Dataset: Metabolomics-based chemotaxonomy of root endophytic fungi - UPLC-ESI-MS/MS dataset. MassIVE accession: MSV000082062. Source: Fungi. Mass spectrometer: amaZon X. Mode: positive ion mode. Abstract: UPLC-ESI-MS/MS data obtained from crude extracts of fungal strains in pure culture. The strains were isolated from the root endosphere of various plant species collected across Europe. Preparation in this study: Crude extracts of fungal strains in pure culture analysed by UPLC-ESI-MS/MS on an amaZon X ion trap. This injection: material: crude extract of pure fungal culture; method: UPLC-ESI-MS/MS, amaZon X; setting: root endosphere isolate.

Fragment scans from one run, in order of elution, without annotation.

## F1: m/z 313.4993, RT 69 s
MZ = np.array([296.228, 295.059, 137.080, 257.169, 235.147, 269.209, 123.109, 148.983, 295.834, 160.085])
rel_int = np.array([100, 33, 27, 26, 23, 23, 20, 20, 20, 18])

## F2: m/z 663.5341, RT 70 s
MZ = np.array([607.327, 551.233, 608.333, 552.262, 336.106, 496.222, 495.293, 551.404, 549.151, 551.678])
rel_int = np.array([100, 59, 25, 20, 18, 17, 15, 11, 9, 7])

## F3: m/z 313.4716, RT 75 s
MZ = np.array([296.183, 295.193, 257.190, 109.050, 277.022, 297.211, 187.053, 255.209, 268.025, 239.105])
rel_int = np.array([100, 65, 51, 40, 37, 35, 34, 28, 27, 23])

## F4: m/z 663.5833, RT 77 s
MZ = np.array([607.278, 551.223, 495.188, 552.235, 608.314, 336.238, 496.176, 635.298, 551.395, 496.392])
rel_int = np.array([100, 74, 42, 40, 32, 17, 17, 17, 10, 9])

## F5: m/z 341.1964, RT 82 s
MZ = np.array([322.247, 134.990, 248.303, 312.147, 201.022, 282.170, 282.991, 232.178, 108.930, 163.148])
rel_int = np.array([100, 79, 72, 70, 60, 56, 51, 50, 47, 45])

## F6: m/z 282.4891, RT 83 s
MZ = np.array([247.158, 265.309, 263.078, 245.169, 265.063, 226.111, 266.095, 221.244, 207.137, 185.110])
rel_int = np.array([100, 56, 39, 37, 35, 22, 16, 16, 13, 13])

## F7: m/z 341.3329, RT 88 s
MZ = np.array([322.180, 285.272, 267.140, 269.928, 314.147, 125.147, 185.048, 122.928, 298.022, 308.897])
rel_int = np.array([100, 67, 45, 40, 38, 34, 30, 30, 28, 24])

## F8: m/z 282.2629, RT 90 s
MZ = np.array([265.195, 247.128, 245.159, 247.294, 121.105, 263.278, 135.078, 163.179, 149.092, 180.101])
rel_int = np.array([100, 58, 26, 19, 18, 16, 15, 14, 14, 14])

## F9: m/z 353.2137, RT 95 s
MZ = np.array([336.013, 334.206, 329.678, 284.866, 334.938, 214.803, 294.303, 319.178, 111.083, 164.990])
rel_int = np.array([100, 84, 60, 50, 48, 37, 34, 34, 32, 30])

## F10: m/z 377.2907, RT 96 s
MZ = np.array([251.117, 157.059, 171.064, 253.188, 249.071, 252.146, 361.344, 159.114, 359.147, 239.108])
rel_int = np.array([100, 32, 17, 16, 15, 15, 15, 13, 10, 10])

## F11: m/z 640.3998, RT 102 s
MZ = np.array([196.054, 427.250, 595.018, 438.803, 310.159, 537.897, 594.811, 600.647, 441.180, 468.897])
rel_int = np.array([100, 60, 58, 56, 49, 43, 41, 41, 39, 39])

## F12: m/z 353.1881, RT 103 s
MZ = np.array([334.079, 244.147, 335.916, 294.147, 253.229, 332.083, 256.960, 141.021, 255.866, 252.085])
rel_int = np.array([100, 46, 46, 38, 27, 21, 21, 20, 19, 18])

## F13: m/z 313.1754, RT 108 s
MZ = np.array([293.200, 296.344, 257.294, 295.144, 103.119, 295.741, 253.075, 311.084, 201.116, 255.936])
rel_int = np.array([100, 99, 90, 74, 48, 47, 40, 39, 38, 35])

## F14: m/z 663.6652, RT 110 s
MZ = np.array([607.348, 551.227, 552.343, 608.302, 496.247, 495.212, 551.498, 553.325, 549.231, 632.990])
rel_int = np.array([100, 54, 27, 23, 16, 16, 9, 9, 7, 7])

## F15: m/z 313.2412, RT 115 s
MZ = np.array([109.123, 277.147, 158.959, 295.147, 257.059, 296.354, 239.871, 130.896, 257.181, 219.053])
rel_int = np.array([100, 97, 79, 73, 44, 41, 35, 28, 26, 25])

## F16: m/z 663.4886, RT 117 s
MZ = np.array([607.345, 551.286, 608.238, 496.325, 552.297, 495.238, 608.389, 627.818, 645.096, 644.079])
rel_int = np.array([100, 74, 32, 29, 26, 25, 14, 14, 13, 10])

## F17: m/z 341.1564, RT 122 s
MZ = np.array([156.965, 268.928, 322.137, 283.210, 249.178, 285.280, 322.997, 336.865, 133.084, 321.397])
rel_int = np.array([100, 60, 53, 52, 47, 45, 45, 37, 33, 32])

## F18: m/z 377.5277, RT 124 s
MZ = np.array([251.106, 197.180, 253.127, 171.095, 159.074, 252.161, 293.090, 251.997, 157.056, 195.084])
rel_int = np.array([100, 61, 60, 42, 37, 35, 27, 27, 26, 23])

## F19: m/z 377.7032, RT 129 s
MZ = np.array([253.166, 251.145, 157.133, 362.304, 171.121, 211.132, 277.225, 217.991, 318.933, 227.100])
rel_int = np.array([100, 77, 51, 40, 38, 26, 26, 23, 23, 23])

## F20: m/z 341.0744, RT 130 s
MZ = np.array([265.187, 133.123, 175.209, 321.898, 109.102, 123.164, 294.120, 197.200, 149.053, 152.990])
rel_int = np.array([100, 79, 75, 74, 73, 73, 71, 68, 61, 61])

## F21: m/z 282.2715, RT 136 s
MZ = np.array([247.195, 265.241, 263.223, 165.170, 182.007, 177.055, 181.208, 230.991, 153.127, 121.043])
rel_int = np.array([100, 82, 27, 20, 16, 16, 16, 16, 16, 16])

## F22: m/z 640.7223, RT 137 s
MZ = np.array([196.089, 420.210, 621.524, 214.099, 527.305, 602.209, 580.660, 592.147, 610.147, 523.053])
rel_int = np.array([100, 44, 41, 40, 30, 30, 30, 25, 24, 22])

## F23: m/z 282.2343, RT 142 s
MZ = np.array([247.245, 265.323, 245.223, 181.135, 266.178, 248.246, 135.026, 263.139, 219.108, 264.155])
rel_int = np.array([100, 96, 91, 57, 53, 46, 42, 35, 33, 32])

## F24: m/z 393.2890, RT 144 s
MZ = np.array([376.151, 268.102, 269.200, 377.054, 236.038, 251.085, 323.209, 371.834, 197.064, 169.053])
rel_int = np.array([100, 79, 77, 36, 25, 23, 21, 20, 19, 17])

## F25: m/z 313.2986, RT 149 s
MZ = np.array([109.110, 278.222, 296.324, 123.167, 172.170, 295.317, 253.084, 189.928, 173.116, 237.079])
rel_int = np.array([100, 100, 79, 53, 52, 49, 49, 46, 41, 40])

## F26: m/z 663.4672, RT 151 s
MZ = np.array([607.297, 551.287, 495.212, 608.324, 552.210, 496.300, 549.157, 552.398, 336.206, 609.251])
rel_int = np.array([100, 75, 34, 25, 23, 18, 14, 12, 9, 8])

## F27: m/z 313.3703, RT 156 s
MZ = np.array([296.299, 216.084, 257.203, 295.053, 240.269, 201.067, 255.897, 245.179, 285.187, 294.263])
rel_int = np.array([100, 67, 61, 54, 46, 43, 38, 37, 34, 29])

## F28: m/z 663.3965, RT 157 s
MZ = np.array([607.359, 551.234, 495.227, 552.256, 608.289, 496.251, 307.929, 449.231, 336.026, 633.925])
rel_int = np.array([100, 50, 27, 26, 20, 17, 8, 8, 8, 8])

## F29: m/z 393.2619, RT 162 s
MZ = np.array([268.134, 376.224, 251.137, 375.337, 376.881, 267.037, 337.219, 270.137, 229.084, 272.928])
rel_int = np.array([100, 74, 66, 55, 52, 40, 40, 40, 35, 32])

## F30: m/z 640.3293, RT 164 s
MZ = np.array([196.056, 584.148, 427.211, 197.023, 577.044, 622.259, 624.084, 600.367, 366.051, 213.967])
rel_int = np.array([100, 59, 52, 52, 49, 47, 44, 44, 42, 42])
